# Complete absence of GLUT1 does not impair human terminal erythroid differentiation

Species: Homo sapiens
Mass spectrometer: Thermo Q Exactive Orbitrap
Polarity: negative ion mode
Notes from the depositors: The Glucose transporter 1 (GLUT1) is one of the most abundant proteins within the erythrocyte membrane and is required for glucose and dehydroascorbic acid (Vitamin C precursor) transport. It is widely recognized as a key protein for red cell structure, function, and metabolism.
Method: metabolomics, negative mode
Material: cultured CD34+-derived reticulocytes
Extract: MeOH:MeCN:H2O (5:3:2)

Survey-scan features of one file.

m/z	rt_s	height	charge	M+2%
261.0255	100	2.0e3	-	-
130.0496	100	1.8e3	-	-
304.9643	100	1.8e3	-	-
391.1513	101	2.9e4	-	-
381.1071	101	1.1e4	-	-
164.0342	101	2.3e3	-	-
271.0701	101	3.0e4	-	-
145.0858	101	2.7e4	-	-
167.0703	101	2.6e4	-	-
187.0967	101	1.9e4	-	-
225.0643	101	1.4e4	-	-
217.1075	101	9.0e3	-	-
165.0183	101	8.9e3	-	-
287.0440	101	7.8e3	-	-
241.0383	101	7.7e3	-	-
293.0521	101	5.4e3	-	-
238.0718	102	7.4e4	-	-
215.1283	102	4.5e4	-	-
115.9192	102	3.2e4	-	-
189.1123	102	2.8e4	-	-
243.1235	102	1.8e4	-	-
227.0922	102	1.5e4	-	-
181.0861	102	1.2e4	-	-
261.1343	102	9.9e3	-	-
215.0919	102	9.5e3	-	-
273.1343	102	7.1e3	-	-
144.9222	102	5.3e3	-	-
259.1186	102	3.8e3	-	-
434.1967	102	5.6e4	-	-
159.1015	102	5.1e4	1	-
231.1234	102	4.9e4	-	-
225.1128	102	4.1e4	-	-
183.1017	102	4.1e4	-	-
130.9823	102	3.0e4	-	-
255.1138	102	2.6e4	-	-
213.1127	102	2.0e4	-	-
231.1598	102	1.8e4	-	-
199.0968	102	1.7e4	-	-
195.1020	102	1.7e4	-	-
241.1078	102	1.6e4	-	-
305.1394	102	1.4e4	-	-
165.0910	102	1.2e4	-	-
257.1393	102	1.2e4	-	-
287.1500	102	1.1e4	-	-
271.1551	102	9.5e3	-	-
238.9125	102	8.2e3	-	-
510.1881	102	8.2e3	-	-
106.0396	102	8.1e3	-	-
236.9709	102	7.2e3	-	-
329.1146	102	6.9e3	-	-
138.0547	102	6.8e3	-	-
150.0548	102	6.6e3	-	-
285.1343	102	5.9e3	-	-
217.1440	102	5.6e3	-	-
102.9320	102	5.1e3	-	-
151.0753	102	5.1e3	-	-
328.0585	102	5.0e3	-	-
273.1708	102	4.6e3	-	-
198.0399	102	4.5e3	-	-
124.0390	102	4.1e3	-	-
82.0395	102	3.9e3	-	-
111.0437	102	3.4e3	-	-
211.0970	103	7.5e4	-	-
167.0191	103	7.2e4	-	-
212.9786	103	7.2e4	-	-
164.0706	103	6.5e4	-	-
333.0915	103	5.8e4	-	-
229.1441	103	5.3e4	1	-
183.0038	103	4.8e4	-	-
214.1443	103	4.2e4	-	-
179.0705	103	3.0e4	-	-
177.0911	103	2.2e4	-	-
188.0094	103	2.1e4	-	-
237.1127	103	2.0e4	-	-
166.0499	103	1.8e4	-	-
277.0172	103	1.7e4	-	-
301.1656	103	1.4e4	-	-
162.9333	103	9.1e3	-	-
165.0546	103	8.2e3	-	-
285.1707	103	7.4e3	-	-
139.1115	103	7.2e3	-	-
149.9357	103	6.7e3	-	-
299.1499	103	6.3e3	-	-
255.0874	103	6.1e3	-	-
150.9877	103	6.1e3	-	-
168.0187	103	6.0e3	-	-
110.0233	103	4.3e3	-	-
97.0644	103	2.8e3	-	-
191.1069	103	4.8e4	-	-
193.0991	103	3.6e4	-	-
163.1118	103	1.9e4	-	-
127.1115	103	1.8e4	-	-
127.0751	103	1.7e4	-	-
269.1394	103	1.5e4	-	-
251.0921	103	1.5e4	-	-
125.0958	103	1.4e4	-	-
146.9222	103	1.3e4	-	-
168.1020	103	1.3e4	-	-
223.0969	103	9.6e3	-	-
283.1549	103	9.5e3	-	-
